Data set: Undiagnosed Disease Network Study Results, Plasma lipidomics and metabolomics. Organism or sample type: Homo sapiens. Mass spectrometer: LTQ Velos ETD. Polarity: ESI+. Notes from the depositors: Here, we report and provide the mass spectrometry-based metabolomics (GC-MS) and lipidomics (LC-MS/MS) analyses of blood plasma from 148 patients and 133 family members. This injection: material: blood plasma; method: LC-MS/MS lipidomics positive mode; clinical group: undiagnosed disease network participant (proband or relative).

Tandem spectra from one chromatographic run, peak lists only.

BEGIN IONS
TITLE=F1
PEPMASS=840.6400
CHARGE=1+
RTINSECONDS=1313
184.0970 100
185.0448 24
186.0462 7
END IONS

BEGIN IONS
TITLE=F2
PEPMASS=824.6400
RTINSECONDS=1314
184.0523 100
184.9960 23
186.0350 7
641.5494 4
682.1819 4
764.6126 12
765.6417 40
781.5934 5
806.7352 5
END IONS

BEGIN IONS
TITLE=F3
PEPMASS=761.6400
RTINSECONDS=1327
184.0477 100
185.0592 27
186.0661 12
743.6351 19
END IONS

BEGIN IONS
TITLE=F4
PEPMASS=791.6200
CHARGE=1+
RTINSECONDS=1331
124.9999 4
184.0736 100
185.0772 29
186.0779 18
END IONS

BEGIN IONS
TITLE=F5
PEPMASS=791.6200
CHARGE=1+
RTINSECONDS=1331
184.0685 100
185.0419 30
186.0205 15
762.0782 5
END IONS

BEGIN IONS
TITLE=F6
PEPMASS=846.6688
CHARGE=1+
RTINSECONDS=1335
661.6865 9
787.6631 34
788.8364 100
816.4782 6
828.9630 5
END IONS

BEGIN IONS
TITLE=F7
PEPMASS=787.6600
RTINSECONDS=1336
184.0632 100
185.0811 26
186.0434 9
769.6964 20
END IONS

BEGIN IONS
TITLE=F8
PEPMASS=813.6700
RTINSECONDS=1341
184.0592 100
185.0627 29
186.1780 5
794.6966 12
795.7219 20
END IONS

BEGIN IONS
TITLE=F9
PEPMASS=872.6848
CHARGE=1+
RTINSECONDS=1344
104.1064 3
146.9823 5
184.0735 100
309.2794 11
430.9383 3
559.4630 3
563.9711 3
571.2033 3
650.8942 3
652.0678 3
813.5609 7
END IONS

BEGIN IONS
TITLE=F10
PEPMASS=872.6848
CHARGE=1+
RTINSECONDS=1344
184.0222 8
309.3641 6
502.3262 5
687.7153 10
689.6667 14
690.6797 6
807.7791 7
812.6871 19
813.6544 100
814.7696 77
833.8400 24
834.8246 5
836.6370 9
837.4857 6
842.4473 41
843.2186 20
854.6527 26
855.6091 29
END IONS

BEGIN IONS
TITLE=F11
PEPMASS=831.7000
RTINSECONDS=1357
184.0553 100
813.7803 10
END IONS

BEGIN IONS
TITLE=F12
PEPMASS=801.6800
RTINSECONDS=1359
184.0696 100
185.0614 18
186.0713 4
782.7290 16
783.7554 12
801.6907 3
END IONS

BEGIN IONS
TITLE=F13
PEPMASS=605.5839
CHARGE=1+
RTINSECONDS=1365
299.2774 50
346.3624 46
569.7339 4
570.5906 52
588.5480 100
END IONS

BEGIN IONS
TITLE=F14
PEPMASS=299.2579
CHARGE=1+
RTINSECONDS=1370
67.0403 5
69.0445 9
95.0869 30
97.1135 15
109.1003 25
123.1501 23
125.1443 9
137.1102 15
165.1916 5
199.1363 26
211.0924 4
225.1987 100
239.1431 9
243.2747 86
253.2696 10
257.2230 4
263.2737 5
281.1962 27
END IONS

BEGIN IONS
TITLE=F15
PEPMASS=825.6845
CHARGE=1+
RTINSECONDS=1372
184.0454 100
765.7416 13
766.6925 40
796.4654 5
807.7719 26
END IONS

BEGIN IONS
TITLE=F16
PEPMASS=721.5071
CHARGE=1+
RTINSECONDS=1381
184.0812 14
465.3863 21
533.4443 13
551.5233 12
591.4119 33
597.5629 23
647.5491 13
660.8422 12
661.6351 57
662.6059 11
663.6500 19
675.5987 12
678.7192 14
685.5134 10
694.7601 17
702.7646 18
703.6237 100
704.6501 41
END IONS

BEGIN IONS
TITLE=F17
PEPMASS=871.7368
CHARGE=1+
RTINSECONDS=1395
481.3257 3
539.4630 4
574.3810 3
587.6458 4
633.4964 9
686.9373 5
687.9324 11
688.6298 100
689.7170 28
702.9576 3
746.8935 5
812.7032 74
813.6721 42
835.8358 9
836.9838 12
849.4075 5
853.8318 19
854.7665 4
END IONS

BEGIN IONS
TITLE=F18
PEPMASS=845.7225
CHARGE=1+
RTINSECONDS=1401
184.0397 20
607.4693 16
630.8452 5
635.5391 7
656.7177 5
660.7515 6
662.4974 17
676.0889 12
683.7858 5
786.6663 18
787.6575 12
809.7806 9
811.7731 7
816.1451 32
816.8655 45
827.7521 61
828.8289 6
845.7295 100
END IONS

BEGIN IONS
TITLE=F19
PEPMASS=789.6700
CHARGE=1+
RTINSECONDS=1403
184.0514 100
185.0791 22
186.0625 7
770.8112 6
771.7760 18
END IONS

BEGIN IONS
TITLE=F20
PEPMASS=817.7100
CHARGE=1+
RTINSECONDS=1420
184.0513 100
185.0346 26
186.0854 9
757.5724 4
774.6788 3
799.7470 18
END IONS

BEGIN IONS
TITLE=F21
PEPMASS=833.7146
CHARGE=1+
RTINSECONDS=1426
184.0405 100
355.0359 6
356.0883 5
448.4072 6
449.4453 4
618.6639 7
619.6269 3
644.7123 5
774.6568 10
804.3455 96
815.7405 14
824.3223 4
END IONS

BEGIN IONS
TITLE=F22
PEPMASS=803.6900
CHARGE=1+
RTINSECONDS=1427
184.0855 100
185.0612 18
186.0587 3
784.7281 18
785.7939 10
END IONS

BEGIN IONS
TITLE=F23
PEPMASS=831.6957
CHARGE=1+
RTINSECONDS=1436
184.0529 100
669.7537 20
771.7284 7
788.7349 4
813.8182 34
822.1389 7
END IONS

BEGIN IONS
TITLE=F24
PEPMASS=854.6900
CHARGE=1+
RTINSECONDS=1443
184.0579 100
185.0482 11
794.7314 16
795.6977 27
END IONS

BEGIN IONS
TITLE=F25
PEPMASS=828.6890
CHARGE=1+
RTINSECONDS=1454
184.0575 100
632.8423 3
633.7448 5
768.7448 4
769.6542 5
798.5938 46
799.4911 33
810.9034 5
811.6055 5
END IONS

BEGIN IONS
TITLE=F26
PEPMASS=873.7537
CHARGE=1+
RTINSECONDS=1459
526.4561 6
557.1573 7
576.6363 5
599.5802 14
615.5431 9
634.8044 10
635.5698 52
690.5519 38
783.4360 5
814.7426 13
815.6754 14
837.8376 38
838.9178 34
839.8430 6
843.9146 6
844.7895 5
855.6127 100
856.5071 29
END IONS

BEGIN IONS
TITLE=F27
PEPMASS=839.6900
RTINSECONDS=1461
146.9821 8
654.6160 9
655.6198 35
656.6239 92
779.6129 25
780.6155 100
839.6912 19
END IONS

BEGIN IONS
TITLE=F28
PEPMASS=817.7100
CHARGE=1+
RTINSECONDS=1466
184.0353 100
185.0785 27
186.1324 9
799.7376 30
END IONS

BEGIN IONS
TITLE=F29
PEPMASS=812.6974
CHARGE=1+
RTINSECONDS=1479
184.0094 24
511.4088 21
539.3120 9
553.5839 5
567.5258 6
607.5831 7
627.6248 9
632.6700 17
649.6358 7
650.7090 9
671.7180 8
752.5155 15
753.6149 13
777.6176 22
794.1129 18
794.7414 100
795.6204 23
812.7054 74
END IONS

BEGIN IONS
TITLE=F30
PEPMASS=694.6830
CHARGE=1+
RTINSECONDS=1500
309.3517 35
311.2870 48
385.4720 8
451.3973 6
564.3759 8
618.5944 17
634.4183 14
635.3712 11
636.5626 38
637.4656 7
650.6365 6
651.4767 4
658.5103 8
659.4320 7
664.9510 4
676.5605 100
677.5445 44
685.9233 9
END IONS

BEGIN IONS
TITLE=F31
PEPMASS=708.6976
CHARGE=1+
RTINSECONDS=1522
435.4402 7
523.5425 10
578.4050 6
614.3358 6
632.7060 43
634.4902 8
648.4662 17
649.6221 12
650.6934 100
651.8635 6
662.7715 14
663.5386 52
664.6938 6
665.5812 6
689.8131 6
690.7584 67
691.7014 25
699.9678 10
END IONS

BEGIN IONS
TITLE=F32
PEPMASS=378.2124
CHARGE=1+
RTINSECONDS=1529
97.1353 14
99.0910 20
101.1352 8
111.0896 11
113.0456 22
115.0736 16
123.0018 14
157.0306 22
195.1688 10
248.1569 8
318.2436 35
319.2036 9
332.2664 9
342.2884 7
343.2165 14
359.3295 8
360.2473 100
361.1923 66
END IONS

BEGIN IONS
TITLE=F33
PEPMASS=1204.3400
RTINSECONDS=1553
267.0424 8
281.0985 40
283.0586 11
299.0056 13
340.9896 27
343.1258 13
355.1010 80
356.1508 36
357.0598 26
429.0875 100
430.1387 47
431.1585 52
503.0870 47
504.0871 34
505.1473 34
1171.0902 11
1186.0477 17
1187.3047 46
END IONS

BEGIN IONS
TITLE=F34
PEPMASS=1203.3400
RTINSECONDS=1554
267.0667 10
281.0548 40
282.1183 13
299.0401 15
324.9615 8
341.0155 40
342.0853 13
355.0751 64
356.1716 22
359.0692 7
415.0822 5
429.1082 100
430.0930 46
503.1689 50
504.1279 35
1184.9878 8
1185.6963 9
1186.3479 31
END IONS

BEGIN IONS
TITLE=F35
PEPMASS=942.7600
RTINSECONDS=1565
311.2808 3
597.5273 100
599.5538 6
645.5635 13
647.5754 15
907.8353 3
925.8171 45
END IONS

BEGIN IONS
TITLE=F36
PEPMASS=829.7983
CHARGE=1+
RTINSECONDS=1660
523.5809 43
524.5207 7
570.6339 100
571.4655 16
812.7927 7
END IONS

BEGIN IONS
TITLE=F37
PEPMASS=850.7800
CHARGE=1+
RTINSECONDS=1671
549.5587 4
550.6093 11
551.5798 29
552.5841 70
553.5756 69
575.6107 21
576.5870 79
577.5786 100
578.5643 11
579.5687 10
605.6622 3
815.8671 3
833.8624 15
END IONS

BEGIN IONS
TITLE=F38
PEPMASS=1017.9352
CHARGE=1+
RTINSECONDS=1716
369.3624 100
493.5270 10
565.5980 8
647.6831 27
649.6924 61
729.7532 4
737.8406 4
END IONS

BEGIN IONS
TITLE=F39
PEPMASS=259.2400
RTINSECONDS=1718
95.1032 19
107.0312 9
109.0991 19
119.1533 14
121.0618 12
133.0742 42
135.1239 17
147.1365 90
149.1222 33
151.1379 9
161.1394 29
163.1595 31
165.1762 8
175.1427 38
189.1101 44
203.1700 100
217.1277 16
231.1870 16
END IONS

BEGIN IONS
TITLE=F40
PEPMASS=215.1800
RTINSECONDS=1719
81.0655 10
93.1294 3
105.0310 28
109.0991 7
119.1509 50
121.0663 39
123.0867 4
131.1301 15
133.0515 100
135.1158 25
145.1507 47
147.1276 23
159.1120 93
173.1452 51
187.1311 94
END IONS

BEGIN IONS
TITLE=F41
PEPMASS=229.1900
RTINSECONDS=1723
105.1082 10
107.0884 9
109.1105 11
119.1163 38
121.1159 37
123.1601 4
131.1675 6
133.0573 73
145.1711 23
147.0505 100
149.1559 22
161.1880 11
169.1637 6
173.2225 74
201.2072 58
211.2254 9
END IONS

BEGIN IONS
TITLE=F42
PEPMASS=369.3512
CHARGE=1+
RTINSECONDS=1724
135.1240 58
147.1219 46
149.1437 34
161.1450 64
175.1718 39
189.1926 52
203.2212 51
205.2184 23
215.1880 34
217.1868 28
229.1954 30
233.2560 66
243.2548 100
247.2339 25
257.2430 60
259.2553 50
273.2862 43
287.2781 57
END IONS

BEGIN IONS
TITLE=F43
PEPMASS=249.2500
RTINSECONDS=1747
118.0838 30
132.0912 100
231.1486 9
END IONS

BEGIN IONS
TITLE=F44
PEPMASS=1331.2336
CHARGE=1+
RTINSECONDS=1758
670.3769 16
673.6580 100
680.8068 79
808.1140 34
957.6068 20
971.2380 21
983.8505 21
1048.9175 32
1138.8555 19
1200.0978 35
1246.2147 24
1271.2814 17
1272.7332 45
1294.6108 41
1298.2876 28
1299.1595 22
1301.2657 67
1313.2288 36
END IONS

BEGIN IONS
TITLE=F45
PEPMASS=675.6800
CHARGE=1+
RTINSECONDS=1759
305.2793 63
306.2740 100
307.2790 41
369.4484 6
371.3748 4
657.6241 3
END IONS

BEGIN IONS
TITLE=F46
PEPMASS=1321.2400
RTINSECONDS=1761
506.2923 11
510.9627 18
548.3942 20
637.3740 22
801.6970 10
953.9943 14
1010.7468 11
1015.4658 28
1130.7833 40
1264.2709 21
1270.0493 25
1274.6398 17
1277.1926 16
1280.1934 40
1285.4630 17
1293.4171 14
1303.4924 100
1307.8704 44
END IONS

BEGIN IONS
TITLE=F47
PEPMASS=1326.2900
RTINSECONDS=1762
443.1877 23
523.3493 16
581.5239 51
595.5201 37
674.6472 90
675.5830 80
711.8207 38
781.3026 25
913.9855 42
1068.2045 90
1266.9269 79
1268.2649 46
1281.3865 40
1290.8160 72
1296.3623 17
1308.0618 19
1309.1375 82
1314.1659 100
END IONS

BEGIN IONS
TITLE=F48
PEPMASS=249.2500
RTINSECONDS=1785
118.1017 26
132.1421 100
231.1354 10
END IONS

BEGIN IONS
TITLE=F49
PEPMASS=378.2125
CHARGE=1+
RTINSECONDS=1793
99.0711 13
111.0479 10
113.1360 17
115.1029 15
123.0923 12
157.1385 11
195.1693 8
248.0885 9
290.3009 9
293.0676 10
318.1381 34
319.0986 12
320.1122 16
332.3286 10
342.2925 10
343.1998 14
360.2507 100
361.1490 69
END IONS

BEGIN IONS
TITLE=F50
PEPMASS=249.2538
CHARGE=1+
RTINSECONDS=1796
118.1206 31
132.1407 100
231.1208 9
END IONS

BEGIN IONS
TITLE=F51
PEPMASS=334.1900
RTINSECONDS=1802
95.1250 12
97.0641 24
99.0210 24
101.0479 15
109.1392 17
113.1081 18
115.1038 28
157.1205 14
167.0275 16
215.1525 70
249.0980 15
257.2607 13
272.0709 13
274.0892 32
276.1076 16
299.1475 21
316.1573 100
317.1440 94
END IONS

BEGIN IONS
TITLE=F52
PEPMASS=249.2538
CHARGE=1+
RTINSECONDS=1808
118.1490 28
132.1604 100
231.1183 8
END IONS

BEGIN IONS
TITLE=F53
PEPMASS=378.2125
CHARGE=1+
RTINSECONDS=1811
97.0644 60
99.0439 100
101.0597 55
123.0807 63
125.1344 36
235.2069 29
311.1089 29
335.8320 72
360.1134 37
360.2581 46
END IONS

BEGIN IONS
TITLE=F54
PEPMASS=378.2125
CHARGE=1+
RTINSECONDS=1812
99.0896 19
111.1226 7
113.0975 12
115.1099 12
123.0793 9
141.1660 7
157.1263 13
195.1280 11
248.1909 19
290.2350 8
292.9581 13
318.0856 34
319.1572 12
320.1710 16
342.2859 10
343.2672 16
360.3580 100
361.2520 53
END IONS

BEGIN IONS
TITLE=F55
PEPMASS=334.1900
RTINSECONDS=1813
97.1303 18
99.1298 12
101.1137 19
113.1355 10
126.9155 9
141.1236 12
169.1215 14
171.0948 23
203.2015 11
215.1760 50
249.1652 13
274.2321 22
276.1548 13
290.1679 11
298.2667 12
299.0551 11
316.1804 100
317.1466 91
END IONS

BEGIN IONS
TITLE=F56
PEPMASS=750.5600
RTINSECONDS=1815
406.2590 15
604.5102 15
618.3967 19
620.4777 32
626.5817 24
665.2893 71
687.2031 15
688.5790 14
689.9538 29
690.6707 66
691.5174 17
692.5293 39
693.2976 16
697.5862 15
714.6506 26
715.4654 20
732.7264 100
733.5981 67
END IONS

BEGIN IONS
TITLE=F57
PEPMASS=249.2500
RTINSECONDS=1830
118.1106 29
132.0968 100
231.1442 10
END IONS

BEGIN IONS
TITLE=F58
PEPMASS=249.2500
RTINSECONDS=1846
118.1334 30
132.1273 100
231.1547 12
END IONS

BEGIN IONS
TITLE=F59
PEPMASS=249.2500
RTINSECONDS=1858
118.1184 26
132.0958 100
231.1561 9
END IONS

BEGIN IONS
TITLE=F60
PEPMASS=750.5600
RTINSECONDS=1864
494.4423 12
565.4764 13
592.2855 12
620.4865 13
650.5806 16
662.4843 14
665.3821 32
676.2193 12
689.8300 29
690.6289 52
691.5503 12
692.3612 41
693.2495 15
714.3942 20
715.4514 25
731.9796 33
732.7328 100
733.6419 48
END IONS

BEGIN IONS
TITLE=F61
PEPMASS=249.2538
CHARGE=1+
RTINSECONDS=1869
118.1241 33
132.1200 100
231.1622 12
END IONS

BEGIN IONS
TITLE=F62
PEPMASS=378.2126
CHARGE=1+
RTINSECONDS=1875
97.0631 14
99.0351 31
112.9872 21
115.0986 14
123.1447 23
141.1199 24
157.0517 12
248.1991 17
290.2822 10
293.0221 15
318.3269 38
319.1367 18
320.1595 22
333.2731 9
342.3980 17
343.2766 19
360.2039 100
361.1580 66
END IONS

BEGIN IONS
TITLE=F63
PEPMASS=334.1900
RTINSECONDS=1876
97.1273 18
101.1149 18
109.1244 15
123.1167 13
131.0712 9
153.1539 8
157.1728 14
164.2054 9
167.0541 9
169.0648 8
215.1966 35
246.2308 9
274.2275 33
276.1825 23
288.2275 9
299.1355 16
316.2718 100
317.1917 78
END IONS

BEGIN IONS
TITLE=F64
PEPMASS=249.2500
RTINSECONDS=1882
118.1324 30
132.1054 100
231.1204 8
END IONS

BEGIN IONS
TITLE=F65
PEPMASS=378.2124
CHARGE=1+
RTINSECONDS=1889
97.0635 11
99.1318 18
113.1198 9
115.0771 23
141.1394 8
195.1820 7
248.2467 7
289.2235 7
290.2754 10
293.1170 9
315.3469 8
318.2663 31
319.2871 12
320.1574 14
336.2436 8
343.2735 10
360.2488 100
361.2779 59
END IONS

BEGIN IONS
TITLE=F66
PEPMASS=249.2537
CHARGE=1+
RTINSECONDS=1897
118.1127 30
132.1073 100
231.1155 10
END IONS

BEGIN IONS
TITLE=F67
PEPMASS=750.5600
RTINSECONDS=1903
507.5067 10
620.5511 18
665.2969 39
666.0630 10
687.4857 12
689.9084 21
690.7141 29
691.5480 11
692.4198 25
693.5056 17
707.3335 11
714.5520 19
715.4820 16
731.7504 12
732.6514 100
733.5469 37
739.0146 10
741.4200 11
END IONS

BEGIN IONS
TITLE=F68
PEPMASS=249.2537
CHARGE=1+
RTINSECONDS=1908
118.1432 29
132.1347 100
231.2227 10
END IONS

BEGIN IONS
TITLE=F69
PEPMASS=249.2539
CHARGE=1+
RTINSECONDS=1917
118.0875 33
132.1180 100
231.1785 11
END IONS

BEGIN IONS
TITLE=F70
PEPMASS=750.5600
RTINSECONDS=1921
283.2617 14
494.4469 14
548.3152 12
620.4266 18
626.5297 14
662.4483 14
665.2321 35
676.4217 18
687.1080 15
689.7285 20
690.4484 70
692.2787 27
706.3203 15
715.5012 23
731.9057 26
732.5876 100
733.4546 62
741.5305 16
END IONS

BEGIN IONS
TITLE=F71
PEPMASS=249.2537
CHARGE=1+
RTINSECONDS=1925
118.0874 30
132.1363 100
231.1147 10
END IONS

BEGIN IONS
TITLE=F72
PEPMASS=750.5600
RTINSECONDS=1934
493.4462 9
507.5608 9
620.2745 23
626.6963 8
633.3122 8
665.1893 29
676.7690 11
689.6238 22
690.6167 42
691.4257 16
692.5071 30
706.1085 11
706.8868 15
714.7386 15
715.5760 10
731.7645 16
732.6999 100
733.6484 36
END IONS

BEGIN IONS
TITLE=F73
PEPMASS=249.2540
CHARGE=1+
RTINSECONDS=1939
118.1329 28
132.1217 100
231.1328 10
END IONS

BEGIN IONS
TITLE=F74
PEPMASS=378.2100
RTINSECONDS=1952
97.0294 13
99.0691 17
101.1149 10
111.1426 10
113.1260 9
115.1340 17
123.1636 12
157.1766 11
248.2055 8
293.1733 10
318.3326 26
319.1344 8
320.1899 9
332.3589 6
342.1861 8
343.2688 8
360.1187 100
361.1219 65
END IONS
